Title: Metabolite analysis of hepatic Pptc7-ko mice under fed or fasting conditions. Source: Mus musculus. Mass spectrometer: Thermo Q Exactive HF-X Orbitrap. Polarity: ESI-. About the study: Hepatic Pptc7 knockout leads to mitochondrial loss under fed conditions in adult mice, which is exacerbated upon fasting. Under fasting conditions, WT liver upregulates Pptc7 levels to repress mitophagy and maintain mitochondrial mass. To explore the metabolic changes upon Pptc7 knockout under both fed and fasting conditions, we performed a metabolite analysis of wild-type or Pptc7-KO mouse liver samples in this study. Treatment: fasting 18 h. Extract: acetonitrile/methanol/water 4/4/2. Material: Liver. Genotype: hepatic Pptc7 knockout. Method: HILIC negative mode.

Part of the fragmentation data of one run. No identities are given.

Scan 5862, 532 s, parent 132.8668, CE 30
59.0127:1 132.8669:100

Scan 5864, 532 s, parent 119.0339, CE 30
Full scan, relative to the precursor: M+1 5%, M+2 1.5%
56.2083:13 56.7776:15 61.9872:100 73.3868:18 94.0287:29 99.3478:17

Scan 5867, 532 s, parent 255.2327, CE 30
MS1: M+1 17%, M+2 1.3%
61.9872:6 154.9465:2 172.9572:2 236.9374:1 255.2328:100

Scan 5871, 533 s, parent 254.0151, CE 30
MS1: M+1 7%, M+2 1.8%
61.9873:100

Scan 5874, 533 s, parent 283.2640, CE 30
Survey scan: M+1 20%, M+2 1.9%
59.0127:7 157.0348:1 201.0250:20 283.2643:100

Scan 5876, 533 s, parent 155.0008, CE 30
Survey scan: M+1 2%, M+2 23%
59.0127:100

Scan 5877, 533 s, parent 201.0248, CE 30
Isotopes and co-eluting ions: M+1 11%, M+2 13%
59.0128:100 157.0348:13 201.0249:29

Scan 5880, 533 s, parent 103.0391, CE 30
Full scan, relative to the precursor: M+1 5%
57.0335:8 59.0128:100 73.0285:3 103.0391:35

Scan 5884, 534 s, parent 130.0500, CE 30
61.9873:100 87.0442:49 88.0394:48

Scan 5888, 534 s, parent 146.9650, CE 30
57.9745:2 61.9554:2 61.9872:100 146.9651:2

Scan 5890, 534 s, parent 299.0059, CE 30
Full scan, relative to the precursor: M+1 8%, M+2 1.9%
59.0127:21 61.9872:5 174.9917:14 217.0026:100

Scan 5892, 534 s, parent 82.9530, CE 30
66.9581:4 82.9531:100

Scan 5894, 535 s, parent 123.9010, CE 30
79.9563:1 123.9011:100

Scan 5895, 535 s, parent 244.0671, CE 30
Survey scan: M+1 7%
61.9872:100

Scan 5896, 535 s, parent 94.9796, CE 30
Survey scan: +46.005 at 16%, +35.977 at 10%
76.9690:100 94.9796:47

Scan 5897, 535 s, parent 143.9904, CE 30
53.0020:3 54.9513:2 61.9872:100 71.0127:9 71.9370:2 72.0162:11 74.0236:4 117.0275:2 125.9906:12 141.9854:6

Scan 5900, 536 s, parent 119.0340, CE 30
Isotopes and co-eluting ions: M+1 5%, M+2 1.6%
60.9743:10 61.9872:100 62.9815:11 79.9564:16 94.0288:20

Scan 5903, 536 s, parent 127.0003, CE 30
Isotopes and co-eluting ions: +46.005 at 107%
59.0127:100 127.0025:10

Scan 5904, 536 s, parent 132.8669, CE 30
59.0127:1 132.8669:100

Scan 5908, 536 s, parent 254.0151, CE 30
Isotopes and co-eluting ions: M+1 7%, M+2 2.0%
61.9872:100

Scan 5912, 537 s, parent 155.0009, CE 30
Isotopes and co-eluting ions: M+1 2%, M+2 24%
58.9834:2 59.0127:100

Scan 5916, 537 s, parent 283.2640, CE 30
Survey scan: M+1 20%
59.0127:7 157.0346:1 201.0250:23 283.2642:100

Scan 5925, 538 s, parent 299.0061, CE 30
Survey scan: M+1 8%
59.0127:22 61.9872:5 174.9917:14 217.0026:100

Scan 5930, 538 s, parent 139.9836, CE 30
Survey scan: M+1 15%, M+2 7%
59.0127:82 76.0215:5 95.9335:40 96.9413:4 139.9836:100

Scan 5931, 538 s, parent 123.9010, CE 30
79.9563:1 123.9011:100

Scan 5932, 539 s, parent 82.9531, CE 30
66.9581:3 82.9531:100

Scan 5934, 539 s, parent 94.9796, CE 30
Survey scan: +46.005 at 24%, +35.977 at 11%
76.9690:100 94.9796:46

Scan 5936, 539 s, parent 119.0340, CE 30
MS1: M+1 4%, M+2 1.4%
57.9148:10 61.9873:100 79.9562:12 93.0339:14 94.0288:25

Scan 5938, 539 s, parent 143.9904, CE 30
54.0054:3 60.0161:3 61.9873:100 71.0128:6 72.0162:8 74.0237:4 83.0492:2 106.0016:3 113.9904:5 115.0024:3 125.9905:14 141.9853:7

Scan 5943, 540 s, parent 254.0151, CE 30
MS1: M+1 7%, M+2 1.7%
61.9873:100

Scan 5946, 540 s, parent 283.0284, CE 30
59.0127:30 157.0352:4 201.0250:100

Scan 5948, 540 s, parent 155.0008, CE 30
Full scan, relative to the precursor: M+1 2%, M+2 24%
58.9834:2 59.0127:100

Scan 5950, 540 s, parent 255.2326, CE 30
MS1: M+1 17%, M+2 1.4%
61.9872:5 154.9465:2 172.9571:3 236.9374:1 255.2327:100

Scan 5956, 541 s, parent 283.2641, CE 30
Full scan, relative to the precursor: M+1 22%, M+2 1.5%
59.0127:7 157.0347:1 201.0249:23 283.2641:100

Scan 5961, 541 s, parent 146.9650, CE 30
61.9558:3 61.9873:100

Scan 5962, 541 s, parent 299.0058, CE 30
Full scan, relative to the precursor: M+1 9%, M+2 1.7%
59.0128:22 61.9873:3 174.9917:16 217.0026:100

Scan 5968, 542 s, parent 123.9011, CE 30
79.9563:1 123.9011:100

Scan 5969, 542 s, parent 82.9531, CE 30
66.9581:3 82.9531:100

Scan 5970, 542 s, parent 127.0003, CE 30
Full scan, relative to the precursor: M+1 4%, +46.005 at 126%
59.0127:100 127.0025:11

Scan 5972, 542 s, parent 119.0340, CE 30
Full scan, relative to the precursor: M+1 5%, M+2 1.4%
61.9873:100 75.8909:12 79.9562:13 83.0389:12 94.0287:21 110.0622:12

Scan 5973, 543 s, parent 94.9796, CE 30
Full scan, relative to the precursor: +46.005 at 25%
76.9248:2 76.9689:100 94.9796:46

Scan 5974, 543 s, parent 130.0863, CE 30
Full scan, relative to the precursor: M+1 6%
61.9873:3 88.0393:1 130.0864:100

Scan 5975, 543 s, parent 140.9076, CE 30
59.0127:100

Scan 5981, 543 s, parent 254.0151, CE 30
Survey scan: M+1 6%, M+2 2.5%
61.9872:100

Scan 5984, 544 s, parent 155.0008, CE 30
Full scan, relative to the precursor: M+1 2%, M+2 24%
59.0127:100

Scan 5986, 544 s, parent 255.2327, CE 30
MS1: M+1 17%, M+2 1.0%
61.9873:5 154.9465:3 172.9572:3 194.9395:1 236.9377:1 255.2327:100

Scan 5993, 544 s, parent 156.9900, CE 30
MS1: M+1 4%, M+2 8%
59.0128:100 112.9215:6

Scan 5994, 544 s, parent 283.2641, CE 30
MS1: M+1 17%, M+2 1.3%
59.0128:7 157.0348:1 201.0250:23 283.2642:100

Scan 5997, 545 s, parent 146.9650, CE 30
61.9872:100 146.9650:3

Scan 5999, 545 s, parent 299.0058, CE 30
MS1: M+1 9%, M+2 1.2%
59.0128:21 174.9917:16 217.0025:100

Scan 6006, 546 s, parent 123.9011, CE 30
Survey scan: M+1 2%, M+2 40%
79.9564:1 123.9010:100
